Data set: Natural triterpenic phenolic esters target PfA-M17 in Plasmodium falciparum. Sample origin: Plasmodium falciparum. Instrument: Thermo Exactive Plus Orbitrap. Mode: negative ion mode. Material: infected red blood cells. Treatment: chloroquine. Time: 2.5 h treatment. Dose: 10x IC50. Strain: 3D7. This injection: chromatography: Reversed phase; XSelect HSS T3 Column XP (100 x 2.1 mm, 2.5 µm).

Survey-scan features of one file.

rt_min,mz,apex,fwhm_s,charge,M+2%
11.52,285.217,1.5e6,5,1,-
11.52,199.022,1.1e6,2,-,-
11.52,344.243,7.5e5,6,1,91
11.52,212.128,7.2e5,5,1,-
11.52,240.159,7.1e5,6,1,-
11.53,345.238,3.6e6,6,1,-
11.53,226.144,3.2e6,6,1,-
11.53,321.194,1.7e6,7,1,33
11.53,359.290,7.7e5,6,1,-
11.53,290.196,6.1e5,6,1,-
11.53,494.187,4.3e5,6,1,-
11.54,483.183,3.8e6,6,1,3
11.54,344.279,3.1e6,8,1,-
11.54,359.254,5.0e5,9,1,-
11.54,303.191,4.5e5,6,-,-
11.55,185.006,6.8e5,10,-,-
11.55,243.011,5.0e5,6,-,-
11.56,217.002,3.8e6,3,-,-
11.56,394.656,6.1e5,7,2,-
11.57,118.022,4.3e6,6,1,-
11.57,218.139,2.5e6,3,-,-
11.58,199.022,3.3e6,6,1,-
11.58,257.027,1.4e6,4,1,-
11.58,221.003,6.3e5,5,-,-
11.59,320.235,5.1e5,20,1,-
11.59,214.987,4.5e5,5,-,-
11.60,227.053,5.4e5,6,1,-
11.63,299.005,7.3e5,12,1,-
11.64,201.025,2.2e6,15,1,16
11.64,156.990,6.5e5,19,-,-
11.64,117.055,5.1e5,13,-,-
11.64,116.928,4.5e5,21,-,-
11.67,218.102,3.0e6,5,1,-
11.67,296.183,1.6e6,39,-,-
11.68,275.201,4.6e5,74,1,52
11.69,122.024,1.5e6,5,1,-
11.74,388.269,1.4e6,28,-,-
11.75,232.118,3.0e6,10,-,-
11.75,359.156,2.0e6,6,1,-
11.75,185.042,9.9e5,60,1,-
11.75,155.032,5.1e5,57,-,-
11.78,245.033,3.0e6,28,1,-
11.78,219.086,2.0e6,39,-,-
11.78,229.056,1.1e6,39,1,16
11.79,209.058,3.8e6,30,1,33
11.80,277.128,8.1e5,31,1,-
11.80,324.214,5.0e5,39,-,-
11.80,327.036,4.9e5,32,1,-
11.81,246.170,2.0e6,9,-,-
11.84,372.140,3.3e6,6,1,-
11.86,262.128,1.2e6,27,1,-
11.86,265.031,5.0e5,5,-,-
11.87,273.065,1.7e6,36,1,-
11.87,257.087,5.9e5,42,1,14
11.87,279.097,5.2e5,6,1,-
11.99,208.074,7.2e5,39,-,-
12.00,488.234,2.2e6,6,1,3
12.00,359.156,9.9e5,6,1,-
12.03,232.118,3.4e6,19,-,-
12.04,390.285,6.2e5,73,-,-
12.05,180.066,4.7e5,5,-,-
12.06,246.170,4.5e6,14,-,-
12.06,260.149,2.7e6,21,-,-
12.06,216.159,1.9e6,40,1,-
12.06,185.021,6.3e5,56,-,-
12.06,213.074,5.7e5,55,1,-
12.06,387.285,5.4e5,42,1,-
12.06,211.073,4.4e5,73,-,-
12.07,141.055,8.4e5,32,1,-
12.10,232.118,3.3e6,13,-,-
12.10,260.149,2.5e6,18,-,-
12.10,389.301,4.3e5,53,-,-
12.11,121.029,2.4e6,6,1,-
12.15,251.050,1.6e6,41,-,-
12.15,356.102,8.2e5,6,1,-
12.17,217.107,1.8e6,73,1,-
12.17,279.081,1.3e6,50,-,-
12.17,138.019,7.0e5,6,-,-
12.18,373.306,8.7e5,57,-,-
12.20,263.149,2.1e6,63,1,-
12.20,235.117,1.6e6,73,1,-
12.21,234.133,1.5e6,59,-,-
12.21,174.113,8.1e5,71,-,-
12.21,228.159,6.7e5,73,-,-
12.21,247.117,6.6e5,58,-,-
12.21,194.094,6.4e5,55,-,-
12.21,181.071,4.6e5,60,-,-
12.22,265.168,4.6e5,53,1,-
12.23,262.165,1.4e6,64,-,-
12.25,219.142,8.9e5,50,-,-
12.26,261.072,2.4e6,2,-,-
12.26,389.166,1.6e6,6,1,-
12.27,332.145,2.0e6,6,1,-
12.27,131.071,4.9e5,26,-,-
12.29,152.071,1.7e6,6,1,-
12.29,228.087,5.2e5,5,-,-
12.30,283.053,4.5e5,8,-,-
12.31,243.061,9.1e5,6,1,-
12.31,247.173,8.5e5,40,1,-
12.32,262.075,4.3e5,12,-,-
12.33,490.177,1.4e6,6,1,-
12.35,115.003,4.5e6,6,1,-
12.35,114.092,7.8e5,39,-,-
12.36,474.234,1.1e6,5,1,-
12.37,304.077,2.4e6,7,-,-
12.37,229.045,2.0e6,6,1,-
12.37,261.054,1.5e6,5,1,5
12.37,129.055,1.2e6,29,-,-
12.37,269.038,9.1e5,6,1,-
12.39,261.072,4.3e6,11,-,-
12.40,158.118,3.1e6,68,-,-
12.40,131.034,2.6e6,14,1,-
12.42,149.062,9.1e5,55,-,-
12.44,270.170,7.7e5,404,-,-
12.45,245.138,1.2e6,61,-,-
12.45,317.243,1.0e6,45,-,-
12.45,245.113,7.2e5,6,1,-
12.46,318.093,2.1e6,7,1,-
12.48,275.087,3.4e6,9,1,-
12.51,289.212,2.2e6,59,-,-
12.52,229.191,2.0e6,55,1,-
12.52,361.099,1.3e6,6,1,-
12.54,200.165,4.8e6,49,1,-
12.55,300.217,5.7e5,24,1,-
12.57,138.055,4.1e6,2,-,-
12.57,177.022,9.7e5,6,1,-
12.57,158.081,5.0e5,25,-,-
12.57,368.106,4.8e5,5,1,-
12.59,375.114,7.1e5,7,1,-
12.61,123.032,2.2e6,5,1,-
12.61,257.038,1.9e6,7,1,-
12.61,264.048,6.5e5,6,1,-
12.61,161.045,5.5e5,9,-,-
12.62,158.009,9.9e5,6,-,-
12.62,373.060,8.7e5,6,1,-
12.62,176.032,7.7e5,6,-,-
12.62,285.069,6.8e5,7,-,-
12.62,243.061,5.4e5,9,-,-
12.63,351.078,4.5e6,5,1,-
12.63,244.191,3.5e6,19,-,-
12.64,175.038,7.3e5,7,-,-
12.64,115.003,5.9e5,7,-,-
12.65,147.029,1.2e6,7,1,-
12.65,161.081,4.7e5,24,-,-
12.67,229.045,2.4e6,6,1,-
12.67,269.038,1.1e6,6,1,-
12.67,363.033,8.7e5,6,1,-
12.67,191.088,5.7e5,7,-,-
12.67,444.208,5.0e5,6,1,-
12.68,472.166,8.3e5,7,1,-
12.69,245.194,6.0e5,27,-,-
12.70,152.071,1.2e6,6,1,-
12.74,177.076,3.1e6,24,-,-
12.74,360.140,1.3e6,6,1,-
12.74,173.129,7.9e5,75,-,-
12.74,273.094,5.3e5,10,-,-
12.75,358.124,5.9e5,9,1,-
12.76,282.206,5.7e5,28,1,-
12.77,244.191,4.2e6,11,-,-
12.77,230.175,2.9e6,28,1,-
12.77,141.055,2.2e6,10,1,-
12.77,296.183,1.3e6,9,1,-
12.77,227.175,5.6e5,31,-,-
12.77,332.206,5.6e5,11,-,-
12.77,316.211,4.5e5,20,1,-
12.78,245.113,1.1e6,5,1,-
12.80,202.108,8.0e5,7,-,-
12.81,261.054,8.2e5,6,1,-
12.84,243.047,1.3e6,6,1,-
12.84,236.998,4.5e5,7,-,-
12.85,215.016,2.9e6,6,1,-
12.85,274.024,9.6e5,6,1,36
12.85,267.035,6.3e5,5,-,-
12.86,275.020,3.6e6,6,1,2
12.86,289.016,2.0e6,5,1,-
12.86,154.995,4.4e5,6,-,-
12.88,129.019,4.2e6,3,-,-
12.90,289.036,6.6e5,4,-,-
12.90,141.055,6.4e5,12,-,-
12.90,304.059,4.4e5,6,-,-
12.91,259.129,8.9e5,6,1,-
12.91,229.032,8.2e5,5,1,-
12.91,169.011,7.3e5,5,-,-
12.95,145.050,1.3e6,7,1,-
12.98,258.206,4.4e6,12,-,-
12.98,302.098,1.5e6,5,1,-
12.98,115.040,8.5e5,12,-,-
12.98,251.050,6.4e5,11,1,-
12.98,268.191,6.3e5,13,1,-
12.98,185.081,4.8e5,7,-,-
12.99,234.133,1.0e6,26,-,-
12.99,245.033,5.4e5,13,-,-
13.00,236.022,1.5e6,6,1,4
13.00,217.107,1.4e6,49,-,-
13.00,147.065,9.4e5,13,1,-
13.00,156.102,9.0e5,15,-,-
13.00,296.183,8.4e5,11,-,-
13.00,290.160,8.3e5,13,1,-
13.00,131.071,6.5e5,13,-,-
13.01,280.131,1.0e6,12,1,31
13.01,238.084,7.8e5,10,1,35
13.01,210.149,5.4e5,47,1,-
13.02,256.191,1.5e6,12,-,-
13.02,216.050,8.7e5,5,1,-
13.02,310.198,7.7e5,7,1,-
13.02,259.209,6.8e5,13,-,-
13.02,404.300,4.8e5,8,1,-
13.03,202.108,2.3e6,14,1,-
13.03,219.086,7.5e5,14,-,-
13.03,334.088,4.7e5,5,-,-
13.04,262.128,1.2e6,14,-,-
13.05,174.040,1.6e6,2,-,-
13.06,145.086,3.1e6,19,1,-
13.06,117.055,1.9e6,19,1,-
13.06,157.050,1.2e6,10,-,-
13.07,633.124,1.1e6,11,1,10
13.07,362.119,8.1e5,5,1,-
13.07,348.103,4.9e5,4,1,-
13.08,174.040,4.4e6,5,1,-
13.10,306.065,2.8e6,7,2,-
13.11,917.216,1.4e6,5,2,-
13.12,386.093,4.4e5,6,2,-
13.17,245.077,3.4e6,5,1,-
13.17,257.077,4.5e5,5,1,-
13.20,243.061,2.4e6,5,1,-
13.20,554.121,9.0e5,6,1,11
13.22,387.321,5.2e5,10,-,-
13.23,159.065,3.6e6,9,1,-
13.23,290.213,2.3e6,9,1,4
13.23,417.197,8.6e5,5,1,-
13.23,158.081,7.9e5,6,1,-
13.24,218.139,3.2e6,12,-,-
13.24,221.066,2.9e6,2,-,-
13.24,145.013,2.6e6,2,-,-
13.24,154.087,8.6e5,25,1,-
13.24,289.217,5.2e5,8,1,66
13.24,404.300,4.9e5,7,1,-
13.25,244.154,3.6e6,23,1,-
13.25,174.956,2.1e6,7,-,-
13.25,280.131,1.2e6,21,1,35
13.25,177.040,8.1e5,5,-,-
13.25,112.985,7.3e5,10,-,-
13.25,161.045,6.5e5,8,-,-
13.25,141.055,4.7e5,11,-,-
13.26,304.175,1.7e6,32,1,-
13.27,354.060,4.6e6,5,1,4
13.29,192.095,2.0e6,7,-,-
13.31,166.995,1.1e6,6,-,-
13.32,232.045,2.2e6,5,1,-
13.32,376.134,2.2e6,6,1,-
13.32,143.034,5.6e5,10,-,-
13.32,218.066,1.6e6,6,1,-
13.33,129.019,4.0e6,6,1,-
13.35,131.071,1.3e6,22,1,-
13.35,187.097,1.2e6,7,1,-
13.35,316.150,8.1e5,6,1,-
13.35,401.337,4.7e5,17,1,-
13.36,143.071,4.1e6,12,1,-
13.36,242.211,3.4e6,17,1,-
13.36,245.077,1.6e6,5,1,-
13.36,156.102,1.3e6,26,-,-
13.36,240.159,1.1e6,9,1,-
13.36,332.206,8.2e5,25,1,-
13.36,219.086,7.7e5,20,-,-
13.36,191.087,6.2e5,6,-,-
13.37,364.081,5.8e5,5,1,-
13.37,189.076,5.5e5,9,-,-
13.37,304.229,4.9e5,18,1,-
13.39,218.139,3.5e6,17,-,-
13.40,197.078,2.2e6,22,-,-
13.40,246.061,1.6e6,6,1,-
13.40,373.171,6.5e5,5,1,-
13.40,149.062,6.0e5,29,-,-
13.41,145.050,1.8e6,11,-,-
13.41,273.094,5.3e5,8,-,-
13.43,336.049,4.8e5,6,-,-
13.44,230.066,8.5e5,5,1,-
13.44,170.051,5.5e5,24,-,-
13.44,228.050,5.5e5,6,-,-
13.45,302.196,8.9e5,28,-,-
13.45,443.122,8.7e5,5,1,-
13.47,274.165,2.6e6,31,1,-
13.47,473.133,6.5e5,6,-,-
13.47,209.058,6.5e5,26,-,-
13.48,175.024,1.7e6,5,1,-
13.48,272.222,5.9e5,15,-,-
13.49,260.149,1.3e6,29,-,-
13.49,288.180,8.6e5,33,-,-
13.49,250.120,4.5e5,22,1,35
13.50,275.087,1.9e6,5,1,-
13.50,243.122,5.1e5,9,-,-
13.52,286.165,6.1e5,18,1,-
13.52,292.175,5.3e5,19,-,-
13.53,275.016,4.1e6,2,-,-
13.53,289.164,1.6e6,19,1,-
13.53,299.233,8.7e5,14,1,-
13.53,129.055,7.9e5,12,-,-
13.53,142.087,5.2e5,22,-,-
13.54,265.082,9.2e5,5,1,-
13.54,141.055,7.7e5,12,-,-
13.55,147.029,6.7e5,6,-,-
13.56,382.099,1.5e6,5,1,-
13.56,402.009,4.4e6,5,1,3
13.57,149.008,1.3e6,5,-,-
13.57,587.027,8.7e5,6,1,-
13.57,317.026,6.9e5,5,-,-
13.58,218.139,3.1e6,4,-,-
13.58,191.055,2.2e6,3,-,-
13.59,199.006,7.2e5,6,1,-
13.59,443.122,6.2e5,5,1,-
13.62,191.019,3.1e6,2,-,-
13.62,228.196,2.7e6,5,-,-
13.62,245.077,7.4e5,5,1,-
13.62,259.056,6.5e5,5,1,-
13.63,216.050,1.9e6,5,1,-
13.63,302.532,1.1e6,5,2,-
13.63,184.984,1.1e6,2,-,-
13.63,155.071,5.5e5,21,-,-
13.63,417.161,4.8e5,5,1,-
13.63,273.072,4.3e5,5,-,-
13.64,115.003,4.8e6,4,1,-
13.64,399.008,8.6e5,4,1,-
13.65,231.013,1.4e6,3,1,-
13.66,176.960,3.9e6,2,-,-
13.66,741.008,2.1e6,3,1,7
13.66,205.034,1.1e6,5,1,-
13.66,782.034,8.4e5,4,1,-
13.66,138.970,8.1e5,2,-,-
13.66,450.979,7.0e5,3,-,-
13.67,192.022,3.3e6,2,-,-
13.67,268.131,1.4e6,6,1,30
13.67,290.966,1.0e6,6,1,-
13.67,300.995,5.4e5,4,-,-
13.68,690.913,2.1e6,5,1,6
13.68,368.997,1.3e6,6,1,-
13.68,138.970,1.3e6,3,-,-
13.68,274.980,1.2e6,2,-,-
13.69,308.977,7.0e5,6,-,-
13.69,784.861,5.8e5,4,-,-
13.69,866.876,5.4e5,4,-,-
13.69,168.990,5.1e5,6,-,-
13.69,350.903,4.9e5,7,-,-
13.69,168.980,4.5e5,3,-,-
13.70,536.911,2.9e6,5,-,-
13.70,143.071,1.2e6,4,-,-
13.70,712.874,8.6e5,5,-,-
13.70,174.627,7.1e5,3,-,-
13.70,544.961,7.1e5,6,-,-
13.70,111.008,5.3e5,3,-,-
13.70,224.022,4.5e5,5,-,-
13.71,191.014,1.2e6,3,-,-
13.71,466.929,5.0e5,6,-,-
13.72,274.980,3.0e6,4,1,4
13.72,193.023,2.2e6,3,1,-
13.72,264.951,6.7e5,6,-,-
13.73,127.585,2.0e6,10,-,-
13.73,200.952,1.4e6,19,-,-
13.73,966.790,1.3e6,6,1,-
13.73,827.371,1.0e6,7,1,-
13.73,739.390,9.8e5,8,1,-
13.73,915.353,9.5e5,7,1,-
13.73,943.383,8.5e5,6,-,-
13.73,703.347,8.3e5,7,-,-
13.74,173.009,3.4e6,7,-,-
13.74,189.076,6.7e5,8,-,-
13.74,879.310,6.6e5,3,2,-
13.74,377.011,5.0e5,5,-,-
13.74,534.868,4.8e5,11,-,-
13.74,801.818,4.4e5,4,-,-
13.75,614.864,3.4e6,7,1,-
13.75,550.840,1.0e6,6,-,-
13.75,791.329,8.0e5,6,2,-
13.75,855.402,5.4e5,7,-,-
13.75,175.018,1.3e6,3,-,-
13.75,651.408,6.4e5,7,-,-
13.75,714.824,6.3e5,5,-,-
13.75,553.338,4.6e5,9,-,-
13.75,641.320,4.3e5,8,-,-
13.76,174.960,4.3e6,2,-,-
13.76,202.035,2.6e6,3,-,-
13.76,174.892,1.2e6,6,-,-
13.76,186.935,1.2e6,6,-,-
13.76,538.861,1.2e6,5,1,-
13.76,174.973,1.1e6,4,-,-
13.76,174.940,1.1e6,3,-,-
13.76,366.982,9.7e5,10,1,-
13.76,526.866,7.4e5,4,-,-
13.76,450.880,7.3e5,5,-,-
13.76,726.803,7.1e5,6,-,-
13.76,174.627,6.1e5,5,-,-
13.77,174.952,4.6e6,6,-,-
13.77,374.877,2.9e6,7,1,-
13.77,358.905,1.3e6,11,-,-
13.77,626.843,7.8e5,6,-,-
13.78,986.399,7.7e5,5,-,-
13.78,201.411,6.1e5,11,-,-
13.79,202.035,3.4e6,3,1,-
13.79,133.014,5.8e5,26,-,-
13.79,201.039,5.3e5,4,-,-
13.79,579.793,4.9e5,13,-,-
